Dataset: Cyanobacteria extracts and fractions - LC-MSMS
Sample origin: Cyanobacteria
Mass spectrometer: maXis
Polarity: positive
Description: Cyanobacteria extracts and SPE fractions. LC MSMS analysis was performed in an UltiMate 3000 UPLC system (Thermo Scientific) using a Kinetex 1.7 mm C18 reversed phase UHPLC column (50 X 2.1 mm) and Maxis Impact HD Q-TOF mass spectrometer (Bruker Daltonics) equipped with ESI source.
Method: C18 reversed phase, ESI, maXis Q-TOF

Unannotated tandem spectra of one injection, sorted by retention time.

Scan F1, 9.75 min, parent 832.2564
Mz = { 149.0215, 221.0672, 225.0247, 239.0787, 281.0353, 299.0507, 355.0609, 356.0609, 357.0574, 415.0295 };
rel = { 20, 25, 18, 44, 16, 50, 100, 38, 27, 27 };

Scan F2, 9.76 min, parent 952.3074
Mz = { 355.0595, 433.0694, 467.0986, 507.0915, 541.1187, 542.1204, 543.1156, 544.1188, 615.1376, 617.1405 };
rel = { 13, 37, 29, 15, 100, 43, 33, 11, 22, 12 };

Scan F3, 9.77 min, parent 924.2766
Mz = { 223.0461, 299.0496, 355.0605, 356.0612, 357.0590, 359.0190, 371.0925, 372.0924, 429.0823, 445.1145 };
rel = { 17, 29, 100, 35, 19, 31, 46, 17, 34, 15 };

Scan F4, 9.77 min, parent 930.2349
Mz = { 299.0495, 355.0609, 356.0613, 357.0585, 358.0593, 371.0929, 372.0922, 373.0899, 431.0820, 930.2333 };
rel = { 22, 60, 44, 55, 20, 23, 20, 26, 21, 100 };

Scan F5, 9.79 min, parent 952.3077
Mz = { 355.0627, 359.0207, 433.0699, 434.0694, 467.0975, 541.1182, 542.1208, 543.1158, 615.1420, 617.1375 };
rel = { 21, 15, 39, 15, 28, 100, 49, 32, 24, 12 };

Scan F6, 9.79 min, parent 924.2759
Mz = { 223.0449, 284.9968, 299.0491, 355.0608, 356.0618, 357.0590, 359.0194, 371.0932, 429.0821, 430.0841 };
rel = { 15, 15, 25, 100, 31, 19, 27, 36, 32, 13 };

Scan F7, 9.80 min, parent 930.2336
Mz = { 299.0495, 301.0469, 355.0605, 356.0615, 357.0601, 358.0578, 359.0196, 361.0184, 373.0929, 930.2334 };
rel = { 20, 18, 63, 46, 61, 20, 24, 24, 19, 100 };

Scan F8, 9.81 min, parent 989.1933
Mz = { 299.0504, 355.0589, 356.0637, 591.2610, 869.5547, 929.2325, 930.2256, 931.2222, 932.2281, 987.3011 };
rel = { 40, 27, 22, 38, 22, 100, 69, 66, 65, 51 };

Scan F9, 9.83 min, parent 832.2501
Mz = { 221.0664, 239.0775, 281.0373, 284.9951, 299.0476, 355.0610, 356.0603, 357.0575, 359.0191, 429.0858 };
rel = { 20, 43, 21, 17, 51, 100, 40, 24, 35, 19 };

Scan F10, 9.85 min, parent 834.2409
Mz = { 221.0665, 239.0797, 281.0374, 299.0493, 355.0603, 356.0612, 357.0569, 359.0196, 371.0900, 429.0821 };
rel = { 16, 30, 19, 47, 100, 47, 27, 26, 17, 22 };

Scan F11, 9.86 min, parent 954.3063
Mz = { 149.0194, 237.0623, 238.0630, 239.0646, 299.0491, 355.0639, 415.0235, 541.1229, 542.1130, 893.5453 };
rel = { 11, 100, 26, 23, 10, 11, 10, 13, 9, 13 };

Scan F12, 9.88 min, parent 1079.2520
Mz = { 223.0475, 299.0480, 355.0605, 356.0585, 357.0632, 429.0816, 430.0811, 431.0804, 1077.2714, 1079.2522 };
rel = { 4, 6, 11, 6, 4, 7, 6, 5, 4, 100 };
